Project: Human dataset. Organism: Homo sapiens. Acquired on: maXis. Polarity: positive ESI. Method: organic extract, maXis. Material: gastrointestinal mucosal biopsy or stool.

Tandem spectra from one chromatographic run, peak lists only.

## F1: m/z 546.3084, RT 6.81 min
mz <- c(104.0984, 146.9699, 341.2771, 342.2796, 443.2159, 487.2401, 488.2424, 489.2448, 506.3184, 546.3082)
y <- c(24, 20, 17, 4, 2, 100, 20, 3, 3, 13)

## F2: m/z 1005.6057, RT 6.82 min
mz <- c(104.0983, 184.0591, 506.3171, 524.3285, 525.3310, 526.3333)
y <- c(10, 22, 4, 100, 25, 4)

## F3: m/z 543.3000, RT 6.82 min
mz <- c(104.0983, 146.9694, 184.0588, 341.2769, 342.2811, 443.2173, 487.2401, 488.2419, 506.3195, 543.3008)
y <- c(31, 17, 3, 20, 3, 4, 100, 11, 7, 3)

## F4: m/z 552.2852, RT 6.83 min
mz <- c(98.9757, 154.9977, 173.0075, 184.0585, 293.2591, 367.2908, 368.2940, 380.2857, 506.3194, 524.3267)
y <- c(9, 25, 9, 25, 13, 100, 26, 14, 7, 6)

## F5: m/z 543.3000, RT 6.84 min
mz <- c(104.0982, 146.9697, 162.9332, 184.0583, 341.2771, 487.2399, 487.3082, 488.2425, 506.3202, 507.3211)
y <- c(30, 19, 3, 4, 23, 100, 2, 8, 6, 2)

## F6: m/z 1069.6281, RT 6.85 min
mz <- c(104.0983, 105.1014, 184.0578, 487.2389, 488.2424, 524.3278, 546.3079, 547.3109, 548.3127, 1069.6238)
y <- c(43, 4, 4, 40, 11, 14, 100, 31, 7, 10)

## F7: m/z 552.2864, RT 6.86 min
mz <- c(98.9761, 154.9978, 173.0074, 184.0586, 275.2513, 293.2609, 367.2915, 368.2951, 369.2962, 380.2858)
y <- c(10, 22, 15, 29, 5, 11, 100, 24, 7, 13)

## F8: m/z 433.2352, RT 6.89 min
mz <- c(112.9896, 124.9899, 140.0568, 151.0031, 169.0115, 184.0578, 233.1293, 265.2307, 319.1971, 339.1947)
y <- c(64, 6, 6, 6, 100, 13, 7, 6, 8, 7)

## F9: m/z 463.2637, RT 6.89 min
mz <- c(127.0257, 156.0626, 186.0712, 199.0809, 294.2907, 295.2979, 312.2999, 337.1333, 377.1657, 463.2639)
y <- c(1, 3, 2, 2, 11, 2, 2, 3, 3, 100)

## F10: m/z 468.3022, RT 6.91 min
mz <- c(98.9745, 142.0114, 154.9967, 169.0096, 294.2871, 327.2960, 328.2975, 339.2580, 425.2611, 465.2638)
y <- c(100, 32, 63, 43, 62, 37, 31, 67, 66, 36)

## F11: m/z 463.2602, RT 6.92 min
mz <- c(140.9809, 156.0623, 184.0574, 197.0025, 292.2704, 294.2884, 312.2973, 337.1324, 377.1546, 463.2604)
y <- c(2, 2, 2, 4, 3, 11, 3, 6, 2, 100)

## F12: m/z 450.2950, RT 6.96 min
mz <- c(109.0902, 112.9900, 121.0892, 135.1046, 169.0113, 184.0554, 187.0209, 247.2191, 339.2599, 340.2615)
y <- c(5, 53, 6, 8, 100, 5, 9, 5, 79, 23)
